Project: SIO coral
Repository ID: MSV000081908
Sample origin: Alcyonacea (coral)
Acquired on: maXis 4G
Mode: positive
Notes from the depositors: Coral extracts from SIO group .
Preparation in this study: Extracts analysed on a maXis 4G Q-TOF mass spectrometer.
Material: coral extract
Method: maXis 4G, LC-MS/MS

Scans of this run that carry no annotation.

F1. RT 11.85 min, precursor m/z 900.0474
+++ (>50%): 538.515, 565.516, 625.568
++ (15-50%): 503.485, 504.494, 521.510, 522.514, 533.504, 537.506, 538.442, 539.517, 566.522, 575.546, 581.555, 591.541, 606.539, 607.554, 624.557, 661.619, 897.084
+ (<15%): 493.496, 495.692, 505.470, 519.487, 594.557, 620.605, 626.568, 885.974

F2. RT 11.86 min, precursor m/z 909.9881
+++ (>50%): 537.487, 631.556, 909.992
++ (15-50%): 538.492, 555.504, 556.506, 581.497, 582.503, 587.546, 613.534, 632.560, 906.007
+ (<15%): 511.495, 512.492, 539.499, 539.526, 541.527, 565.365, 565.520, 566.526, 572.513, 588.554, 614.541, 615.541, 627.578, 633.566, 905.014, 907.017

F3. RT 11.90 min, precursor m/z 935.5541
+++ (>50%): 534.263, 579.259, 935.555
++ (15-50%): 448.230, 465.226, 493.215, 503.244, 504.251, 535.265, 551.235, 551.253, 552.235, 580.263, 638.273, 667.278
+ (<15%): 461.233, 466.232, 476.257, 477.263, 493.259, 505.252, 507.274, 508.275, 536.269, 566.243, 607.256, 625.264, 735.328

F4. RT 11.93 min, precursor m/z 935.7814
+++ (>50%): 935.782
++ (15-50%): 466.339, 493.353, 503.365, 504.368, 534.396, 552.369, 565.387, 579.403, 580.406, 667.440
+ (<15%): 448.334, 465.345, 506.390, 534.314, 535.348, 535.397, 536.367, 537.377, 551.358, 551.396, 566.375, 608.408, 620.413, 625.416, 626.434, 638.428, 917.766

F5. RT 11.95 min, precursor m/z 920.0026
+++ (>50%): 920.001
++ (15-50%): 477.497, 491.481, 506.510, 518.473, 519.523, 535.492, 535.526, 536.496, 563.534, 564.543, 578.563, 591.549, 622.578, 918.076
+ (<15%): 351.274, 476.485, 478.501, 503.494, 507.516, 520.499, 531.495, 549.516, 579.573, 592.556, 609.562, 623.583, 651.594

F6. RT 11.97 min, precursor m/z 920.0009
+++ (>50%): 920.001
++ (15-50%): 563.536, 578.565
+ (<15%): 448.440, 477.496, 491.480, 492.484, 503.484, 505.502, 506.512, 507.516, 518.480, 519.486, 519.522, 531.494, 534.520, 535.495, 535.524, 536.498, 549.514, 564.541, 579.571, 591.545, 604.558, 609.562, 622.577, 623.587, 651.596

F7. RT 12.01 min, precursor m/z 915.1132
+++ (>50%): 477.489, 503.481, 518.478, 535.512, 551.525, 563.536, 578.569, 622.575, 651.594
++ (15-50%): 351.276, 452.437, 475.441, 477.450, 491.478, 506.506, 531.491, 534.522, 536.499, 549.520, 552.538, 557.484, 591.546, 607.548, 609.559, 639.575, 902.984, 912.015, 912.970

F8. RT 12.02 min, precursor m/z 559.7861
+++ (>50%): 559.784
+ (<15%): 301.357, 556.789

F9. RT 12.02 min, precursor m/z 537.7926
+++ (>50%): 537.795
++ (15-50%): 95.129, 120.139
+ (<15%): 167.169, 175.227, 209.238

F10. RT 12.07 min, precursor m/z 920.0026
+++ (>50%): 551.530, 552.537, 918.020, 920.002
++ (15-50%): 491.481, 506.509, 518.481, 535.493, 536.498, 563.533, 591.546, 592.543, 622.577, 639.587, 651.595
+ (<15%): 477.488, 503.485, 507.511, 519.487, 531.496, 553.541, 559.506, 564.540, 578.566, 604.559, 607.545, 609.561, 623.580

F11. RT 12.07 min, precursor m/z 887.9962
+++ (>50%): 591.544, 609.563, 887.994
++ (15-50%): 531.495, 549.513, 551.529, 559.500, 592.545, 608.555, 610.569, 611.579
+ (<15%): 452.437, 503.492, 504.489, 515.500, 532.503, 533.501, 536.500, 548.509, 550.518, 560.504, 575.540, 593.560, 612.579, 613.586, 869.974, 870.982, 885.980

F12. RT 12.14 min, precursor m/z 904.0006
+++ (>50%): 520.498, 903.999
++ (15-50%): 460.447, 492.490, 519.488, 606.576
+ (<15%): 459.438, 461.452, 493.492, 505.466, 506.469, 515.492, 521.501, 522.503, 533.510, 547.534, 548.540, 549.547, 575.542, 593.563, 594.565, 607.580, 635.591, 636.596, 703.686, 870.982, 886.986, 887.988
